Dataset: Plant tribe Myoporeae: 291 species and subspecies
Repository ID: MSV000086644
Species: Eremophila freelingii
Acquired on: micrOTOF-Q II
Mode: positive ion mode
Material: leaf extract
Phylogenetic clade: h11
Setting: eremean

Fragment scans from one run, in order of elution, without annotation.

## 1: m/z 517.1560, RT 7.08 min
INTENSE (above 25% of base peak) at m/z 163.038 177.056.
MODERATE (5-25%) at m/z 145.029 147.046 163.081 178.055 179.071 237.098 253.182 321.088 327.124 355.121 356.118 373.122.
FAINT (below 5%) at m/z 299.070.

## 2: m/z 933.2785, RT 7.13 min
INTENSE (above 25% of base peak) at m/z 163.040 309.098 310.097.
MODERATE (5-25%) at m/z 325.096 455.148.
FAINT (below 5%) at m/z 147.067 164.042 239.090 247.146 311.116 326.102 456.158.

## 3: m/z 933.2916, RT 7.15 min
INTENSE (above 25% of base peak) at m/z 163.040 309.096.
MODERATE (5-25%) at m/z 310.098 325.089 326.105 455.154.
FAINT (below 5%) at m/z 135.044 164.043 239.089 291.082 456.187 724.582.

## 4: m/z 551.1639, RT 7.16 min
INTENSE (above 25% of base peak) at m/z 177.056 195.065.
MODERATE (5-25%) at m/z 149.058 163.037 167.069 178.055 196.068 219.066 247.057 265.074 325.109 327.120 335.094 353.116 371.114 371.184 372.104 389.126.

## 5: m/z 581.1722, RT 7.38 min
INTENSE (above 25% of base peak) at m/z 163.038.
MODERATE (5-25%) at m/z 164.042 177.055 179.070 239.084 307.078 309.113 325.092 326.085 339.111 383.133.
FAINT (below 5%) at m/z 135.116.

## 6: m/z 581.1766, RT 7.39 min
INTENSE (above 25% of base peak) at m/z 163.039.
MODERATE (5-25%) at m/z 88.970 164.046 179.073 181.050 299.196 307.075 325.096 326.099 504.142.

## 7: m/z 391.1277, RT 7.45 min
INTENSE (above 25% of base peak) at m/z 177.055.
MODERATE (5-25%) at m/z 146.024 149.057 151.075 178.057 179.071 195.069 376.083.
FAINT (below 5%) at m/z 82.077 163.057 167.128 180.083 236.208.

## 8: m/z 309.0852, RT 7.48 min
INTENSE (above 25% of base peak) at m/z 163.039.
MODERATE (5-25%) at m/z 135.043 145.030 164.041.
FAINT (below 5%) at m/z 83.049 89.038 117.040 118.045 136.045 181.050.

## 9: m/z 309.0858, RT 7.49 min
INTENSE (above 25% of base peak) at m/z 163.039.
MODERATE (5-25%) at m/z 135.045 145.027 164.042.
FAINT (below 5%) at m/z 83.049 89.037 117.034.

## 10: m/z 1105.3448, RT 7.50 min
INTENSE (above 25% of base peak) at m/z 195.068 197.079 373.127 391.138 392.142 553.197.
MODERATE (5-25%) at m/z 177.055 179.076 198.084 339.105 341.130 359.134 374.135 393.133 535.180 553.304 554.200.
FAINT (below 5%) at m/z 517.166.

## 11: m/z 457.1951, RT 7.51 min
INTENSE (above 25% of base peak) at m/z 133.102 137.095 191.145.
MODERATE (5-25%) at m/z 83.054 105.014 107.085 109.030 121.100 127.042 134.105 135.101 145.051 149.132 173.129 175.154 192.143 209.154 211.167.

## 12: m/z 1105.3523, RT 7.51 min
INTENSE (above 25% of base peak) at m/z 195.067 197.078 391.137 392.139 553.202.
MODERATE (5-25%) at m/z 177.053 178.057 179.069 196.075 339.098 341.123 373.127 389.105 391.306 535.188 554.177.
FAINT (below 5%) at m/z 374.146 554.279.

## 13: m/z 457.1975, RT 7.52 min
INTENSE (above 25% of base peak) at m/z 133.102 137.096 191.144.
MODERATE (5-25%) at m/z 107.084 109.100 134.105 135.081 138.102 145.054 147.115 149.133 163.150 173.133 192.149 209.155 210.197.
FAINT (below 5%) at m/z 81.068 145.117.

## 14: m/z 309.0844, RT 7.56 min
INTENSE (above 25% of base peak) at m/z 163.040.
MODERATE (5-25%) at m/z 117.032 135.045 145.031 164.044.
FAINT (below 5%) at m/z 93.070 107.048 107.084 146.032.

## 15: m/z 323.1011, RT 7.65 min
INTENSE (above 25% of base peak) at m/z 145.029 177.057.
MODERATE (5-25%) at m/z 117.034 149.055 163.043 178.063.
FAINT (below 5%) at m/z 71.050 95.083 119.087 127.112 133.106 139.066 149.139 170.160 219.140.

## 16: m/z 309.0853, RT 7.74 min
INTENSE (above 25% of base peak) at m/z 163.040.
MODERATE (5-25%) at m/z 135.044 145.030 164.045.
FAINT (below 5%) at m/z 77.067 83.050 111.041 117.032.

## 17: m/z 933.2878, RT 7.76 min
INTENSE (above 25% of base peak) at m/z 291.086 309.098.
MODERATE (5-25%) at m/z 163.038 310.101.
FAINT (below 5%) at m/z 292.091 311.095 455.149.

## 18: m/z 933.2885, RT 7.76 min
INTENSE (above 25% of base peak) at m/z 291.085 309.097.
MODERATE (5-25%) at m/z 163.039 310.101 455.154.
FAINT (below 5%) at m/z 292.094 309.255.

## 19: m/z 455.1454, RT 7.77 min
INTENSE (above 25% of base peak) at m/z 163.039.
MODERATE (5-25%) at m/z 71.047 85.029 129.051 164.041 165.060 291.088.
FAINT (below 5%) at m/z 231.087 319.215.

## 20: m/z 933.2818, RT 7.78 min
INTENSE (above 25% of base peak) at m/z 291.085 309.098.
MODERATE (5-25%) at m/z 310.101 455.161.
FAINT (below 5%) at m/z 163.040 292.090 311.105.

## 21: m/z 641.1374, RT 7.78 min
INTENSE (above 25% of base peak) at m/z 177.056.
MODERATE (5-25%) at m/z 163.038 178.057 303.051 321.095 339.104.
FAINT (below 5%) at m/z 145.042 195.061 340.105 340.192 341.103.

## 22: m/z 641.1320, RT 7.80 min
INTENSE (above 25% of base peak) at m/z 177.054.
MODERATE (5-25%) at m/z 145.028 178.057 303.052 321.098 339.109.
FAINT (below 5%) at m/z 163.036 340.095.

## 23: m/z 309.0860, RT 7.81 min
INTENSE (above 25% of base peak) at m/z 163.039.
MODERATE (5-25%) at m/z 135.042 145.029 164.043.
FAINT (below 5%) at m/z 83.050 129.053.

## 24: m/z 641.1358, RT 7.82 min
INTENSE (above 25% of base peak) at m/z 177.055.
MODERATE (5-25%) at m/z 145.028 178.058 303.046 339.107.
FAINT (below 5%) at m/z 139.105 163.037 177.139 304.070 321.101 325.083 340.104.

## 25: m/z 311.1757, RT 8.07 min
INTENSE (above 25% of base peak) at m/z 163.039 164.043.
MODERATE (5-25%) at m/z 93.070 95.063 105.062 109.101 109.131 117.031 119.084 131.085 133.104 135.048 145.026 145.103 161.074 165.043 171.112 175.113.

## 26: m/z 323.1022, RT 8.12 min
INTENSE (above 25% of base peak) at m/z 145.029 177.054.
MODERATE (5-25%) at m/z 117.033 146.032 149.060 178.057.
FAINT (below 5%) at m/z 83.048 163.041.

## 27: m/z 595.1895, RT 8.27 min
INTENSE (above 25% of base peak) at m/z 177.057.
MODERATE (5-25%) at m/z 147.048 178.056 179.076 195.060 321.114 339.106.
FAINT (below 5%) at m/z 163.056 287.053 341.158.

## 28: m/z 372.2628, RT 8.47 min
INTENSE (above 25% of base peak) at m/z 301.214 319.227.
MODERATE (5-25%) at m/z 109.100 133.104 135.112 145.097 163.113 195.135 219.136 239.170 265.210 283.208 302.225 320.229 337.243.
FAINT (below 5%) at m/z 135.084 149.128 303.258.

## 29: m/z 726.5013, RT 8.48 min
INTENSE (above 25% of base peak) at m/z 319.227 337.240 355.242.
MODERATE (5-25%) at m/z 320.233 320.287 325.126 338.248 339.243 356.259 372.282 373.274.

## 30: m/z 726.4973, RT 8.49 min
INTENSE (above 25% of base peak) at m/z 319.229 337.236 355.247 372.276.
MODERATE (5-25%) at m/z 177.047 320.228 338.242 339.344 356.251 357.207 357.242 373.272.

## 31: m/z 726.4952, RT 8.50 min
INTENSE (above 25% of base peak) at m/z 319.226 337.237 355.249 372.271.
MODERATE (5-25%) at m/z 335.229 338.238 338.286 338.725 339.134 354.213 356.254 373.264.

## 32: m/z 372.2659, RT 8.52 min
INTENSE (above 25% of base peak) at m/z 301.221 319.230.
MODERATE (5-25%) at m/z 95.089 119.087 121.099 125.096 127.082 133.102 135.117 161.130 187.173 193.120 215.141 239.170 283.212 302.227 320.237 337.237.

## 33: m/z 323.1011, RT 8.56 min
INTENSE (above 25% of base peak) at m/z 177.055.
MODERATE (5-25%) at m/z 145.030 178.058.
FAINT (below 5%) at m/z 111.045 117.036 137.060 146.030 149.059.

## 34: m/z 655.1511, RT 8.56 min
INTENSE (above 25% of base peak) at m/z 177.057.
MODERATE (5-25%) at m/z 145.030 178.063 317.062 321.086 321.127 339.113.
FAINT (below 5%) at m/z 89.036 195.067 243.170 318.069 322.114.

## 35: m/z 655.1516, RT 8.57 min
INTENSE (above 25% of base peak) at m/z 177.055.
MODERATE (5-25%) at m/z 145.029 178.058 317.071 339.102 340.118.
FAINT (below 5%) at m/z 137.058 146.028 318.073 321.100 321.137.

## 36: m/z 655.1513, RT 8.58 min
INTENSE (above 25% of base peak) at m/z 177.055.
MODERATE (5-25%) at m/z 178.057 317.081 321.086 339.107.
FAINT (below 5%) at m/z 145.029 322.099.

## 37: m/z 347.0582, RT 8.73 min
INTENSE (above 25% of base peak) at m/z 317.029 332.053.
MODERATE (5-25%) at m/z 318.032 333.054.
FAINT (below 5%) at m/z 289.034 315.050.

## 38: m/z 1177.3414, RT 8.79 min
INTENSE (above 25% of base peak) at m/z 377.088.
MODERATE (5-25%) at m/z 323.116 378.091.
FAINT (below 5%) at m/z 324.118 325.122.

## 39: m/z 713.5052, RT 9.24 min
INTENSE (above 25% of base peak) at m/z 303.232 321.241.
MODERATE (5-25%) at m/z 304.239 319.223 322.244 337.236 339.248.
FAINT (below 5%) at m/z 126.129 139.120 179.104 257.252 267.207 267.239 267.304 285.216 323.244 340.253 359.173.

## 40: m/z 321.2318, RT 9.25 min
INTENSE (above 25% of base peak) at m/z 69.071 81.072 93.070 95.086 105.069 107.085 109.102 121.100 123.118 133.100 135.118 137.098 145.100 147.115 149.096 151.112 161.131 303.233.

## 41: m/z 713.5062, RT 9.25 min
INTENSE (above 25% of base peak) at m/z 303.232 321.243.
MODERATE (5-25%) at m/z 285.216 304.236 322.245 339.253.
FAINT (below 5%) at m/z 109.099 179.109 257.222 267.228 275.236 305.239 319.225 337.236 340.278 432.846 472.752.

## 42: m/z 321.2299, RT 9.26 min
INTENSE (above 25% of base peak) at m/z 81.069 93.071 95.085 107.085 109.101 119.084 121.101 123.116 135.117 137.098 145.101 147.117 149.132 151.113 161.131 177.055 285.222 303.230.

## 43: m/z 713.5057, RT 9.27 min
INTENSE (above 25% of base peak) at m/z 303.231 304.235 321.241.
MODERATE (5-25%) at m/z 257.227 285.218 322.246 339.252.
FAINT (below 5%) at m/z 149.127 179.106 293.246 303.346 305.233 319.225 323.235 337.244 340.251.

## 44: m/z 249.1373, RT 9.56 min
INTENSE (above 25% of base peak) at m/z 91.055 93.070 107.086 135.117.
MODERATE (5-25%) at m/z 69.068 77.040 79.056 81.073 83.048 105.070 108.091 109.031 109.102 119.086 129.070 131.087 136.125 157.093.

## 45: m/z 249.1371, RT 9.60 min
INTENSE (above 25% of base peak) at m/z 93.070 105.069 107.087 135.117.
MODERATE (5-25%) at m/z 67.057 69.069 79.052 81.071 91.055 94.074 95.088 108.092 119.087 123.120 131.087 133.098 136.128 203.146.

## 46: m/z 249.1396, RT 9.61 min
INTENSE (above 25% of base peak) at m/z 91.055 93.072 105.069 107.086 119.084 135.118.
MODERATE (5-25%) at m/z 67.057 68.891 77.039 79.052 83.048 97.026 109.101 117.075 121.103 131.085 157.105 159.118.

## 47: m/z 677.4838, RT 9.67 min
INTENSE (above 25% of base peak) at m/z 303.231 321.243.
MODERATE (5-25%) at m/z 304.244 322.245.
FAINT (below 5%) at m/z 109.108 177.166 193.120 284.203 285.219 301.217 323.237.

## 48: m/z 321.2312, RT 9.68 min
INTENSE (above 25% of base peak) at m/z 81.070 93.070 95.086 105.069 107.085 109.100 119.086 121.102 123.118 133.102 135.117 137.097 147.117 149.134 159.117 161.134 179.140 303.231.

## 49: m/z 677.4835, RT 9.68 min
INTENSE (above 25% of base peak) at m/z 303.231 321.243.
MODERATE (5-25%) at m/z 285.222 304.237 322.249.
FAINT (below 5%) at m/z 149.127 207.135 247.171 286.212 301.222 323.256.

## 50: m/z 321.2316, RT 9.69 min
INTENSE (above 25% of base peak) at m/z 81.070 93.069 95.087 107.087 109.102 119.086 121.102 123.116 133.102 135.115 137.097 147.118 149.132 161.134 175.148 179.144 285.221 303.232.

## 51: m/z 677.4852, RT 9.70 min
INTENSE (above 25% of base peak) at m/z 303.231 321.242.
MODERATE (5-25%) at m/z 285.216 304.237 322.246.
FAINT (below 5%) at m/z 323.250.

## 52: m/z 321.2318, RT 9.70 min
INTENSE (above 25% of base peak) at m/z 81.070 93.071 95.086 105.069 107.086 109.102 119.085 121.101 123.118 133.102 135.118 137.096 147.117 149.131 161.134 179.141 267.210 303.233.

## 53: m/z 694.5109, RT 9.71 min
INTENSE (above 25% of base peak) at m/z 321.242.
MODERATE (5-25%) at m/z 303.230 322.246 339.252 356.281.
FAINT (below 5%) at m/z 304.239 323.251 340.263 357.286 358.287.

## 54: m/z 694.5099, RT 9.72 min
INTENSE (above 25% of base peak) at m/z 321.242.
MODERATE (5-25%) at m/z 303.232 322.247 339.254 356.274.
FAINT (below 5%) at m/z 285.215 319.231 323.251 340.257 357.284.

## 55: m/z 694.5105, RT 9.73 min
INTENSE (above 25% of base peak) at m/z 321.243 322.245.
MODERATE (5-25%) at m/z 303.229 323.244 339.252 356.279 357.279.
FAINT (below 5%) at m/z 319.227 337.249 340.251 341.247.

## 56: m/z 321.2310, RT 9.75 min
INTENSE (above 25% of base peak) at m/z 81.070 93.071 95.085 107.087 109.102 121.102 123.116 133.100 135.118 145.103 147.115 149.095 149.134 159.117 161.134 179.141 285.221 303.233.

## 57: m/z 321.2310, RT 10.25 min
INTENSE (above 25% of base peak) at m/z 69.069 81.070 93.070 95.086 105.071 107.086 109.101 119.086 121.101 123.118 133.104 135.118 147.117 149.133 159.122 161.131 217.163 303.230.

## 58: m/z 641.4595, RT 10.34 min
INTENSE (above 25% of base peak) at m/z 303.231 304.238.
MODERATE (5-25%) at m/z 81.068 95.085 109.100 119.083 135.117 149.134 285.221.
FAINT (below 5%) at m/z 123.116 163.147 176.986 205.114 237.204 257.227 286.215 343.250 587.432.

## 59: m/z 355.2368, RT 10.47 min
INTENSE (above 25% of base peak) at m/z 81.071 93.070 95.085 107.085 109.102 119.086 121.102 123.118 131.086 133.100 135.118 145.102 147.118 149.134 161.132 175.150 255.212 301.219.

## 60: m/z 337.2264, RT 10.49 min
INTENSE (above 25% of base peak) at m/z 81.070 93.069 95.087 105.070 107.084 109.100 111.079 119.086 121.101 123.120 133.103 135.116 137.096 147.117 149.131 159.118 175.146 255.211.

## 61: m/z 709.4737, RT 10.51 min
INTENSE (above 25% of base peak) at m/z 301.217 319.227 337.238 355.248.
MODERATE (5-25%) at m/z 273.222 302.226 320.228 338.241 356.249.
FAINT (below 5%) at m/z 245.155 255.205 283.207 303.237 321.235 339.247 357.248.

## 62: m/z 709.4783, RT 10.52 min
INTENSE (above 25% of base peak) at m/z 301.217 319.229 337.238 355.248.
MODERATE (5-25%) at m/z 273.220 320.231 338.242 356.250.
FAINT (below 5%) at m/z 177.164 255.212 274.226 283.210 302.221 303.242 321.229.

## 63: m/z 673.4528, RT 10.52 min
INTENSE (above 25% of base peak) at m/z 301.216 319.227 337.240.
MODERATE (5-25%) at m/z 255.225 273.228 302.222 320.231 321.226 338.240 355.249 356.259.
FAINT (below 5%) at m/z 135.123 155.081 179.100 225.152 283.206 303.226 321.275.

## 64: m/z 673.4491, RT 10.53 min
INTENSE (above 25% of base peak) at m/z 301.214 319.227 320.229 337.236.
MODERATE (5-25%) at m/z 179.107 255.208 273.225 283.209 302.228 303.231 338.248 355.247 356.246.
FAINT (below 5%) at m/z 179.141 181.128 245.157 275.239 337.368.

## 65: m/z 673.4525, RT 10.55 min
INTENSE (above 25% of base peak) at m/z 301.215 319.228 320.229 337.238.
MODERATE (5-25%) at m/z 129.089 255.215 257.214 259.165 273.225 283.206 301.294 302.224 303.233 304.228 317.213 337.286 338.243 355.245.

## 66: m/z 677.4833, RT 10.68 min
INTENSE (above 25% of base peak) at m/z 303.233 321.242.
MODERATE (5-25%) at m/z 109.111 137.135 149.130 163.154 173.127 179.117 247.152 257.231 258.230 285.225 301.213 304.236 305.246 319.225 322.245 323.262.

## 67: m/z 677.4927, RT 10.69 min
INTENSE (above 25% of base peak) at m/z 303.233 304.233 321.248.
MODERATE (5-25%) at m/z 95.085 121.104 123.079 149.168 163.149 221.156 247.167 257.224 275.236 285.224 305.230 305.288 319.226 319.279 322.238.

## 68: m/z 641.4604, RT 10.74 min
INTENSE (above 25% of base peak) at m/z 303.231 304.235.
MODERATE (5-25%) at m/z 81.070 95.087 109.100 121.103 121.123 123.119 149.134 163.151 177.163 193.124 195.141 207.137 233.156 247.170 257.223 285.216.

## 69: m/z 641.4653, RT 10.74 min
INTENSE (above 25% of base peak) at m/z 149.132 303.233 304.238.
MODERATE (5-25%) at m/z 81.070 95.085 109.103 121.101 123.119 135.117 153.090 163.152 179.111 193.123 207.139 233.158 247.169 257.223 285.218.

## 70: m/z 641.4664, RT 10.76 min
INTENSE (above 25% of base peak) at m/z 303.233.
MODERATE (5-25%) at m/z 81.069 95.087 109.104 121.100 123.116 135.117 137.132 149.132 150.132 163.143 179.102 193.129 247.167 257.227 285.220 286.223 304.236.

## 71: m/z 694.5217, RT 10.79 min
INTENSE (above 25% of base peak) at m/z 303.234.
MODERATE (5-25%) at m/z 121.121 123.114 149.143 163.146 193.132 257.223 285.220 297.198 304.237 321.240 323.273 335.255 337.418 338.282 356.287 359.223.
FAINT (below 5%) at m/z 319.239.

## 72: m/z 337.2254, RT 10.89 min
INTENSE (above 25% of base peak) at m/z 81.071 93.070 95.087 105.070 107.086 109.101 119.086 121.101 131.085 133.102 135.115 137.098 145.102 147.117 159.116 173.131 185.128 199.147.

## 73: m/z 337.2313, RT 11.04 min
INTENSE (above 25% of base peak) at m/z 93.070 95.086 105.071 107.086 109.102 119.085 121.103 133.103 135.117 145.101 159.119.
MODERATE (5-25%) at m/z 79.055 81.071 147.117 149.131 161.099 161.133 185.133.

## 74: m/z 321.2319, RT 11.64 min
INTENSE (above 25% of base peak) at m/z 81.070 93.070 95.086 107.086 109.101 111.081 121.104 123.082 123.120 133.101 135.116 145.102 147.116 149.131 159.119 173.133 285.221 303.228.
